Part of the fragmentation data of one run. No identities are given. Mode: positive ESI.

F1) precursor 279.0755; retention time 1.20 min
# BIG PEAKS (above 40% of base peak)
77.0295; 65.0310; 151.0368; 75.0132; 90.0248
# MID-SIZE PEAKS (10-40%)
104.0369; 150.0273; 152.0393; 71.0522; 92.0370; 76.0239; 177.0339; 51.0161; 66.0331; 89.0282; 140.0327; 101.0268; 168.0559; 155.0403; 163.0305; 78.0251; 91.0416; 56.0394; 191.0424
# SMALL PEAKS (below 10%)
202.0246; 50.0090; 87.0072; 127.0434; 93.0396; 125.0274; 184.0394; 120.0114; 76.0087; 190.0637; 129.0326; 149.0193

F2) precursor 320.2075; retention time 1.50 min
# BIG PEAKS (above 40% of base peak)
119.0083
# MID-SIZE PEAKS (10-40%)
136.0292; 55.0414; 94.0194; 92.0043; 120.0138
# SMALL PEAKS (below 10%)
109.0237; 67.0382; 55.0160; 67.0135; 137.0300; 65.0225; 110.0074; 71.0391; 93.0090; 83.0020; 64.9974; 178.0087; 59.0334; 91.0293; 57.0180; 120.0550; 144.0306; 287.0421; 105.0233; 117.0332; 95.0628; 77.0197; 137.0130; 119.0618; 80.0280; 164.0586; 119.9911; 128.0335; 145.0397

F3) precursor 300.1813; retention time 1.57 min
# BIG PEAKS (above 40% of base peak)
186.0753; 68.0360; 68.0485
# MID-SIZE PEAKS (10-40%)
187.0783; 159.0633; 145.0470; 119.0332; 172.0594; 119.0467; 132.0546; 65.0255; 93.0296; 78.0306
# SMALL PEAKS (below 10%)
118.0385; 120.0527; 92.0365; 57.0676; 93.0458; 80.0491; 146.0431; 69.0492; 54.0328; 55.0533; 91.0556; 134.0542; 70.0653; 142.0349; 94.0315; 169.0453; 95.0374; 170.0491; 53.0262; 66.0326; 133.0599; 188.0838; 55.0397

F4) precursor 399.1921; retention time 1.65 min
# BIG PEAKS (above 40% of base peak)
97.0678; 81.0309; 83.0876; 53.0375; 209.1071; 117.0668
# MID-SIZE PEAKS (10-40%)
149.0443; 69.0326; 55.0528; 214.0662; 87.0264; 184.1121; 125.0975; 153.0555; 132.0443; 85.0220; 81.0672; 111.0478

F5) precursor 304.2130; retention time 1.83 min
# BIG PEAKS (above 40% of base peak)
119.0346
# MID-SIZE PEAKS (10-40%)
92.0238; 136.0596; 67.0285; 94.0394; 65.0135
# SMALL PEAKS (below 10%)
109.0508; 120.0387; 55.0276; 55.0527; 67.0552; 77.0120; 82.0385; 79.0537; 69.0701; 77.0372; 65.0380

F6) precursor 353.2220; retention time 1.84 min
# BIG PEAKS (above 40% of base peak)
169.0745; 115.0536
# MID-SIZE PEAKS (10-40%)
168.0676; 142.0621; 55.0537; 67.0540; 170.0755
# SMALL PEAKS (below 10%)
116.0587; 81.0717; 140.0500; 143.0659; 77.0397; 55.0179; 171.0844; 117.0520; 123.9288; 141.0503; 171.0965; 89.0419; 79.0537; 105.0573; 97.0667; 69.0352; 167.0596; 128.0461; 193.0717; 218.0788; 80.0586; 168.1896

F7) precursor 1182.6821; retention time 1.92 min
# BIG PEAKS (above 40% of base peak)
1069.4714; 1070.4764
# MID-SIZE PEAKS (10-40%)
770.3324; 1164.5337; 1025.4521; 1165.5327; 657.2554; 1051.4620; 823.3648; 771.3334; 982.4427; 964.4344; 1138.5261
# SMALL PEAKS (below 10%)
1072.4558; 1071.4609; 235.0533; 1071.5059; 936.4411; 597.2506; 754.3280; 1026.4740; 278.1715; 1072.5009; 407.1369; 884.3622; 937.4298; 556.2325; 1166.5265; 480.2168; 659.2659; 983.4572; 1040.4938; 1139.5370; 1054.4590; 524.2435; 441.1704

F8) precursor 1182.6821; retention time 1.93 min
# BIG PEAKS (above 40% of base peak)
1069.4736; 1070.4768
# MID-SIZE PEAKS (10-40%)
770.3265; 1164.5308; 1071.4666; 1051.4746; 1165.5387; 524.2294; 936.4391; 1008.4530; 1138.5219; 942.3469; 1052.4767
# SMALL PEAKS (below 10%)
771.3452; 613.2357; 941.3678; 669.3062; 164.0465; 657.2613; 567.2430; 1053.5188; 1025.4594; 1139.5150; 780.3475; 1026.4755; 411.1641; 524.2539; 1166.5038; 900.4287; 352.1562; 424.1966; 556.2195; 508.2521; 640.2792; 595.1447; 990.4390

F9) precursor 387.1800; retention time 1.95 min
# BIG PEAKS (above 40% of base peak)
105.0585; 77.0300; 79.0453
# MID-SIZE PEAKS (10-40%)
103.0421; 91.0434
# SMALL PEAKS (below 10%)
51.0170; 106.0607; 80.0487; 119.0332; 55.0125; 104.0516; 69.0254; 65.0310; 55.0493; 136.0414; 71.0093; 88.0098; 107.0582; 95.0108; 50.0071

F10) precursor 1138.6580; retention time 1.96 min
# BIG PEAKS (above 40% of base peak)
1025.4674; 1026.4624
# MID-SIZE PEAKS (10-40%)
754.3465; 892.4341; 1120.5270; 641.2764
# SMALL PEAKS (below 10%)
1027.4646; 1007.4356; 1007.4628; 963.4554; 1008.4427; 981.4540; 1121.5233; 642.2713; 925.3737; 982.4326; 1094.5039; 464.2319; 442.1714; 540.2336; 579.2704; 755.3623; 597.2617; 441.1814; 926.3710; 554.2640; 508.2459; 692.3342; 779.3544; 925.4007; 510.2407; 920.4194; 653.3042; 1121.5647; 407.1653; 536.2443

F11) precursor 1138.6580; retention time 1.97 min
# BIG PEAKS (above 40% of base peak)
1025.4572
# MID-SIZE PEAKS (10-40%)
1026.4595; 754.3398; 1027.4537; 1007.4530; 755.3409
# SMALL PEAKS (below 10%)
641.2611; 653.3026; 379.1830; 1008.4332; 1121.5173; 1028.4546; 1095.4965; 920.4165; 892.4275; 540.2410; 692.3413; 779.3649; 380.1249; 1038.4375; 256.1908; 893.4338; 1095.5322; 1120.5222; 554.2463; 407.2124; 296.1408; 167.0548; 938.4182; 981.4199; 921.4127; 1027.0156; 441.1700; 508.2493; 1122.5153; 775.3262

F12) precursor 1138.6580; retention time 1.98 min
# BIG PEAKS (above 40% of base peak)
1025.4532; 1026.4552
# MID-SIZE PEAKS (10-40%)
1027.4537; 641.2695; 925.3648; 754.3354; 1007.4382; 1008.4335; 1121.5100
# SMALL PEAKS (below 10%)
892.4244; 755.3448; 692.3251; 1120.5090; 938.4105; 351.1610; 1094.5032; 223.0797; 963.4351; 894.4064; 379.1838; 981.4171; 613.2465; 894.4427; 1095.4838; 450.2170; 1009.4866; 579.2640; 724.3500; 1108.5231; 1121.5695; 710.3161; 555.2575; 920.4152; 896.4073; 1138.6638; 1102.5032

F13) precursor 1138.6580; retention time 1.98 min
# BIG PEAKS (above 40% of base peak)
1025.4662; 1026.4618
# MID-SIZE PEAKS (10-40%)
1027.4723; 641.2748; 754.3573; 938.4301; 1007.4509
# SMALL PEAKS (below 10%)
779.3593; 892.4272; 780.3500; 1120.5315; 755.3521; 1008.4443; 981.4467; 124.0212; 1095.5366; 554.2542; 579.2650; 995.4436; 1121.5256; 183.0709; 284.1837; 927.3729; 736.3445; 893.4489; 895.3879; 781.3309; 808.3500; 925.3962; 693.3400; 443.1938; 939.4345; 641.3218; 920.4037; 1038.4700; 379.1890

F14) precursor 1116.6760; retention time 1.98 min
# BIG PEAKS (above 40% of base peak)
86.0868; 256.1622; 228.1701
# MID-SIZE PEAKS (10-40%)
256.1978; 284.1913; 201.1018; 213.0636; 468.2149; 173.1094; 567.2684; 385.1913; 229.1690; 72.0712; 195.0550; 413.2201
# SMALL PEAKS (below 10%)
74.0499; 219.1090; 312.1153; 238.1495; 183.0907; 284.0883; 285.1935; 231.0728; 210.1669; 257.1654; 185.0699; 203.0792; 155.1017; 469.2173; 568.2825; 102.0454; 87.0913; 496.2480; 294.1029; 383.1866; 266.1770

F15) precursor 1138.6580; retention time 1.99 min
# BIG PEAKS (above 40% of base peak)
1025.7621; 1026.7522
# MID-SIZE PEAKS (10-40%)
641.4609; 1007.7472; 754.5538; 1027.7689; 938.6891; 755.5695; 1008.7410; 653.4935; 892.6836; 726.5488; 1120.8450; 1095.8358; 407.3310; 726.5201; 361.2563; 1122.8467; 569.4072; 625.4600; 409.2670; 284.2733; 1094.8156; 479.3481; 977.7027
# SMALL PEAKS (below 10%)
540.3892; 995.7231; 689.4767; 981.7642; 526.3798; 481.3574; 241.1582; 607.4471; 808.6215; 874.6603; 794.5654

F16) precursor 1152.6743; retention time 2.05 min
# BIG PEAKS (above 40% of base peak)
1152.6709; 1053.6038; 1054.6063
# MID-SIZE PEAKS (10-40%)
740.4091
# SMALL PEAKS (below 10%)
1055.6041; 741.4115; 1135.6565; 1035.5906; 920.5559; 540.2990; 1108.6371; 641.3460; 639.3639; 1134.6465; 642.3464; 1036.5931; 510.2922; 980.5626; 1109.6249; 389.2438; 720.4405; 696.3781; 653.3480; 1036.6316; 435.2356; 427.2053; 681.3424; 554.3121; 309.0950; 992.5878; 966.5594; 537.2897; 1025.5812; 607.3620; 264.1731; 948.5451

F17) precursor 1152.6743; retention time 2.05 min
# BIG PEAKS (above 40% of base peak)
1152.6699; 1053.6012; 1054.6019
# MID-SIZE PEAKS (10-40%)
740.4142
# SMALL PEAKS (below 10%)
1055.6045; 1035.5894; 641.3456; 1009.5670; 1134.6486; 741.4076; 639.3657; 1135.6545; 464.2710; 1109.6381; 540.2911; 920.5596; 1024.5669; 1108.6362; 1136.6420; 749.4509; 696.3858; 1036.5895; 908.4847; 721.4727; 1056.6292; 1007.5799; 1025.5563; 642.3445; 948.5637; 623.3264; 925.4716; 926.4692; 991.5873; 407.2498; 835.4724; 982.5375

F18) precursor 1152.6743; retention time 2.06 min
# BIG PEAKS (above 40% of base peak)
1152.6740; 1053.6023
# MID-SIZE PEAKS (10-40%)
1054.6088; 740.4070
# SMALL PEAKS (below 10%)
1035.5825; 1009.5781; 641.3646; 1055.6193; 1134.6641; 1135.6656; 1036.6161; 920.5596; 1108.6294; 435.2342; 991.5898; 1110.6455; 1109.6379; 642.3312; 1122.6459; 597.3178; 434.2589; 1023.5750; 966.5574; 639.3566; 508.2973; 1024.5624; 1025.5472; 696.3860; 364.1360; 741.4166; 541.2914; 720.4468; 836.4794; 1007.5795; 853.4770; 351.1862

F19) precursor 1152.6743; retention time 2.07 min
# BIG PEAKS (above 40% of base peak)
1152.6687; 1053.6007
# MID-SIZE PEAKS (10-40%)
1054.6025
# SMALL PEAKS (below 10%)
641.3385; 1134.6527; 740.4082; 741.3993; 540.2889; 1055.6077; 639.3533; 284.2215; 642.3346; 1135.6687; 1109.6364; 1036.5790; 920.5699; 921.5681; 1009.5850; 925.4857; 733.4384; 761.4075; 923.5381; 464.2662; 1024.5945; 462.2545; 1108.6365; 696.3875; 380.1712; 1123.6466; 268.1543; 1108.6750; 308.1861; 1110.6371; 742.4171; 163.0785; 574.3262

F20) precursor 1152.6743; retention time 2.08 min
# BIG PEAKS (above 40% of base peak)
1152.6670; 1053.5970
# MID-SIZE PEAKS (10-40%)
1054.5935; 740.4163; 741.4182; 641.3695; 640.3581
# SMALL PEAKS (below 10%)
1055.5896; 1036.5851; 310.1801; 1056.6201; 920.5696; 948.5947; 1024.5488; 508.3029; 1035.5880; 1110.6489; 807.4688; 723.4006; 641.3380; 623.3170; 329.1504; 1025.5607; 1122.6628; 1134.6627; 835.4554; 1011.5577; 541.2964; 1007.5228; 563.3443; 522.2725; 407.2320; 643.3351; 607.3563; 309.1889; 774.4141

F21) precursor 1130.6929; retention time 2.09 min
# BIG PEAKS (above 40% of base peak)
284.1897; 86.0868; 256.1977
# MID-SIZE PEAKS (10-40%)
213.0620; 496.2439; 201.1018; 413.2176; 595.2962; 72.0717; 195.0528; 285.1927
# SMALL PEAKS (below 10%)
266.1787; 257.2002; 183.0875; 203.0769; 102.0421; 231.0710; 173.1095; 497.2488; 284.1255; 243.1040; 185.0690; 596.3167; 205.0964; 84.0336; 267.1792; 514.2483; 238.1884; 486.2535; 282.1496; 158.0588; 478.2273; 326.7065; 255.2030; 258.1104; 239.1925

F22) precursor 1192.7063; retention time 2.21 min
# BIG PEAKS (above 40% of base peak)
1192.7030; 1079.6199
# MID-SIZE PEAKS (10-40%)
1080.6162
# SMALL PEAKS (below 10%)
755.4265; 641.3447; 754.4335; 1081.6276; 1062.5977; 1039.5565; 1148.6687; 1061.5988; 1174.6959; 1035.5947; 992.5632; 946.5837; 947.5806; 433.2615; 518.2787; 821.4750; 1175.6686; 1017.5917; 1176.6929; 1082.6125; 1150.6732; 653.3864; 948.5532; 540.2963; 1175.7094; 833.4888; 1162.6813; 407.2461; 1036.6277; 352.1937; 1049.5829; 1050.5801; 589.3419

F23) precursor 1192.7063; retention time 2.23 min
# BIG PEAKS (above 40% of base peak)
1192.7048; 1079.6205
# MID-SIZE PEAKS (10-40%)
1080.6171; 1081.6272
# SMALL PEAKS (below 10%)
754.4287; 1174.6816; 1061.5908; 641.3395; 992.5800; 1062.5962; 1175.7325; 835.4882; 351.1994; 861.4604; 618.3401; 756.4310; 1175.6759; 1148.6815; 642.3393; 711.3477; 1149.7098; 833.4897; 1149.6703; 1036.6001; 948.5804; 993.6065; 834.4905; 598.3077; 946.5455; 433.2607; 746.4505; 755.4405; 1131.6733; 653.3652; 444.2433; 304.2231

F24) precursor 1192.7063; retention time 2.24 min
# BIG PEAKS (above 40% of base peak)
1081.6300; 1082.6321
# MID-SIZE PEAKS (10-40%)
1192.6903; 754.4254; 1176.6907; 1079.6042; 1080.6085; 1176.7201; 1079.6416; 755.4252; 1063.6108; 653.3721; 1083.6305
# SMALL PEAKS (below 10%)
1039.5669; 994.5945; 1150.6733; 641.3403; 540.2960; 1151.6774; 1038.5555; 925.4698; 1064.6445; 748.4670; 1177.7114; 949.5971; 746.3253; 1150.7257; 1037.5897; 1038.6007; 340.1900; 1020.6463; 541.3073; 1020.5918; 605.3138; 1017.5934; 510.2776

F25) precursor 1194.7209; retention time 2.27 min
# BIG PEAKS (above 40% of base peak)
1194.7189; 1081.6296
# MID-SIZE PEAKS (10-40%)
1082.6320; 754.4229
# SMALL PEAKS (below 10%)
1177.6984; 641.3364; 1151.6960; 1038.5697; 554.3055; 597.3092; 755.4579; 540.2932; 1064.6187; 1083.6449; 1150.6694; 441.2444; 653.3796; 948.5788; 1038.6178; 1176.7006; 881.5089; 1063.6150; 882.4519; 435.2730; 755.4194; 1164.6736; 1051.5894; 926.4729; 995.5849; 476.2986; 579.3039; 1161.6516; 611.3315; 322.1620; 736.4181; 655.3844

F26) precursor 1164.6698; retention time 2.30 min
# BIG PEAKS (above 40% of base peak)
1053.4807; 1051.4669
# MID-SIZE PEAKS (10-40%)
1052.4756; 754.3439; 1054.4941; 921.4576; 1148.5439; 284.1885; 256.1974; 1035.4830; 86.0852; 1136.5383; 964.4382; 642.2602; 555.2556; 1037.4541; 1149.5459; 641.2780; 755.3494; 1122.5277; 582.2430; 605.2719; 1146.5214; 966.4542; 554.2525; 654.3063; 321.1784; 1036.4429; 653.3060; 1021.4376
# SMALL PEAKS (below 10%)
1036.5011; 556.2799; 720.3655; 102.0391; 1022.4521; 807.3760

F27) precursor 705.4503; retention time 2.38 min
# BIG PEAKS (above 40% of base peak)
62.9815; 205.0800
# MID-SIZE PEAKS (10-40%)
104.9897; 206.0821
# SMALL PEAKS (below 10%)
86.0956; 207.0842; 68.0490; 175.1233; 136.0575; 236.1122; 279.1528; 99.0786; 233.1098; 317.1830; 125.0017; 135.0998; 83.0787; 183.1056; 121.0633; 167.1332; 260.1579; 184.0705; 518.2650; 67.0562; 167.1486; 154.0668; 273.1205; 268.1881; 215.0946; 119.0810; 104.1059; 166.1220; 471.1357; 111.0539; 97.0611; 321.1679

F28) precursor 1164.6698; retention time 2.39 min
# BIG PEAKS (above 40% of base peak)
1164.6704; 1053.5972; 1051.5837
# MID-SIZE PEAKS (10-40%)
1052.5825; 1054.6050; 1033.5637; 1148.6613; 754.4235; 695.3856; 946.5196; 1146.6483; 641.3333
# SMALL PEAKS (below 10%)
623.3528; 1009.5654; 595.2800; 752.4030; 1104.6699; 1036.5437; 653.3721; 441.2298; 947.5320; 671.3780; 236.1450; 605.3474; 835.4689; 920.5870; 479.1371; 736.4028; 696.3798; 907.5193; 310.1868; 363.2617; 697.3859; 925.4789; 924.5003; 1137.6699

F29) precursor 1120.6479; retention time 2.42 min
# BIG PEAKS (above 40% of base peak)
1120.6379; 1007.5587
# MID-SIZE PEAKS (10-40%)
1008.5596; 566.3096; 1009.5565; 989.5410; 679.3878; 561.3256
# SMALL PEAKS (below 10%)
736.4086; 1102.6240; 737.4139; 1103.6311; 990.5432; 623.3343; 653.3760; 977.5559; 536.3041; 875.5120; 1020.5431; 1090.6379; 920.5312; 479.2689; 761.4269; 680.3965; 763.4391; 874.5154; 351.1675; 734.3676; 58.0615; 540.2729; 1021.5594; 635.3640; 155.1169; 280.1828; 505.2672; 744.4153

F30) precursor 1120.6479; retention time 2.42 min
# BIG PEAKS (above 40% of base peak)
1120.6443; 1007.5652
# MID-SIZE PEAKS (10-40%)
1008.5485; 1008.5845; 1009.5640; 561.3139; 679.3972; 566.3052
# SMALL PEAKS (below 10%)
978.5349; 762.4427; 874.5174; 907.4451; 761.4367; 907.4720; 1102.6285; 1021.5649; 989.5358; 989.5649; 442.2334; 679.3478; 441.2201; 653.3923; 990.5386; 464.2329; 588.3375; 491.2630; 548.3116; 408.2147; 991.5361; 875.5126; 921.5340; 1103.6259; 1104.6359; 623.3274; 908.4616; 736.4305

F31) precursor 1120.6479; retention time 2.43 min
# BIG PEAKS (above 40% of base peak)
1120.6458; 1007.5615; 1008.5609
# MID-SIZE PEAKS (10-40%)
1009.5549; 623.3284; 874.5206; 566.3075
# SMALL PEAKS (below 10%)
679.3826; 680.3926; 1020.5498; 1102.6406; 989.5482; 761.4344; 561.3164; 674.4045; 1021.5551; 554.3038; 908.4617; 441.2361; 653.3909; 348.1420; 921.5175; 977.5428; 875.5214; 680.3406; 1104.6335; 464.2882; 718.4227; 539.3210; 675.4194; 490.2828; 736.4199; 737.4312; 343.2110; 508.2583; 1020.5890

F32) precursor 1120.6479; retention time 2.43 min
# BIG PEAKS (above 40% of base peak)
1120.6416; 1007.5577
# MID-SIZE PEAKS (10-40%)
1008.5605; 1102.6144; 561.3156; 989.5271; 623.3246; 989.5511; 1009.5623; 1103.6274; 653.3724
# SMALL PEAKS (below 10%)
874.5141; 736.4041; 737.4291; 679.3917; 990.5344; 902.5226; 536.2951; 674.3938; 752.3551; 566.3110; 920.5117; 624.3689; 624.3451; 278.1832; 1020.5413; 554.3157; 518.2934; 310.1669; 856.5051; 922.5381; 674.4222; 977.5265; 680.3877; 877.4326; 945.5895

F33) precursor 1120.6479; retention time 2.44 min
# BIG PEAKS (above 40% of base peak)
1120.6415; 1007.5597; 1008.5494
# MID-SIZE PEAKS (10-40%)
989.5432; 736.4041; 623.3255; 1102.6477; 1102.5957; 874.5102; 86.0972; 653.3707; 566.2975; 736.4434; 1009.5557; 1103.6052; 1104.6321; 554.3024; 624.3222; 241.1072; 341.1768; 679.3717; 921.5289; 908.4561; 407.2235; 857.5000; 737.4205
# SMALL PEAKS (below 10%)
946.5545; 540.2837; 605.3309; 561.3269; 945.5557; 961.5208; 675.3925; 674.4024; 771.4128; 977.5132

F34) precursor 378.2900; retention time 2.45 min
# BIG PEAKS (above 40% of base peak)
167.0709; 184.0970; 168.0797
# MID-SIZE PEAKS (10-40%)
55.0538; 93.0570; 107.0611; 195.0925; 183.0884; 166.0640; 92.0487
# SMALL PEAKS (below 10%)
211.1079; 169.0822; 108.0678; 118.0569; 66.0475; 196.0907; 212.1039; 53.0374; 65.0357; 185.1010; 95.0476; 167.0414; 207.0625; 120.0769; 135.0780; 186.1090; 141.0686; 165.0670; 109.0758; 56.0583; 164.0650; 169.0951; 119.0624; 170.0975; 127.0506; 77.0356

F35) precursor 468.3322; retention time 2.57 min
# BIG PEAKS (above 40% of base peak)
187.0837; 186.0767
# MID-SIZE PEAKS (10-40%)
188.0871
# SMALL PEAKS (below 10%)
172.0604; 70.0651; 160.0710; 119.0443; 55.0542; 120.0424; 189.0954; 300.1805; 211.0970; 145.0473; 105.0440; 68.0368; 214.0706; 146.0574; 117.0435; 69.0565; 189.1098; 174.0818; 211.0770; 53.0361; 93.0319; 65.0170; 147.0662; 95.0881

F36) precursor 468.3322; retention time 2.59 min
# BIG PEAKS (above 40% of base peak)
187.0842; 186.0766
# MID-SIZE PEAKS (10-40%)
188.0885
# SMALL PEAKS (below 10%)
172.0602; 70.0650; 160.0706; 55.0540; 212.0843; 173.0640; 69.0634; 119.0413; 189.0865; 139.1262; 146.0547; 94.0393; 121.0600; 68.0366; 67.0506

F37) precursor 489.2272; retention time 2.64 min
# BIG PEAKS (above 40% of base peak)
105.0596
# MID-SIZE PEAKS (10-40%)
106.0621; 79.0462; 77.0307
# SMALL PEAKS (below 10%)
103.0440; 91.0452; 119.0366; 55.0482; 81.0227; 57.0280; 128.0509; 67.0505; 73.0187

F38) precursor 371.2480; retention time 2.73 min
# BIG PEAKS (above 40% of base peak)
339.1839
# MID-SIZE PEAKS (10-40%)
340.1887; 157.0876
# SMALL PEAKS (below 10%)
184.1102; 325.1683; 158.0937; 341.1899; 182.0979; 324.1580; 156.0794; 183.0984; 185.1125; 326.1736; 116.0587; 115.0519; 337.1666; 144.0686; 311.1487; 309.1338; 157.0594

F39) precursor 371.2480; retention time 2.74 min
# BIG PEAKS (above 40% of base peak)
339.1847
# MID-SIZE PEAKS (10-40%)
340.1862; 157.0877; 184.1090
# SMALL PEAKS (below 10%)
158.0941; 182.0950; 341.1891; 325.1683; 170.0946; 167.0724; 168.0844; 156.0787; 324.1566; 198.1260; 309.1338; 355.2149; 310.1486; 326.1633; 181.0829; 326.1842; 199.1307; 323.1469; 300.1476

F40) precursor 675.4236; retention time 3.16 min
# BIG PEAKS (above 40% of base peak)
119.0446; 83.0510; 87.0435; 119.0919
# MID-SIZE PEAKS (10-40%)
143.0805; 176.1583
# SMALL PEAKS (below 10%)
135.0819

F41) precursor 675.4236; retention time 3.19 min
# BIG PEAKS (above 40% of base peak)
105.0684; 71.0845
# MID-SIZE PEAKS (10-40%)
511.1903; 283.1771; 85.0313; 77.0362; 93.0690; 121.0602; 69.0669; 71.0464; 95.0817; 129.0535
# SMALL PEAKS (below 10%)
195.1384; 459.2037

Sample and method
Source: Antarctic bacteria
Instrument: Agilent QTOF
Preparation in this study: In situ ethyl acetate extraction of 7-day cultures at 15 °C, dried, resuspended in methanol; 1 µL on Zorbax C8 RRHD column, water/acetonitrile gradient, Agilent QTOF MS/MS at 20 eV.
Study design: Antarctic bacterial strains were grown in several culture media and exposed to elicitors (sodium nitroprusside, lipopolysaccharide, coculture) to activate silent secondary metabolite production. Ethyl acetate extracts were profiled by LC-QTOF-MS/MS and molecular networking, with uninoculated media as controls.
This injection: medium: IMA
Dataset: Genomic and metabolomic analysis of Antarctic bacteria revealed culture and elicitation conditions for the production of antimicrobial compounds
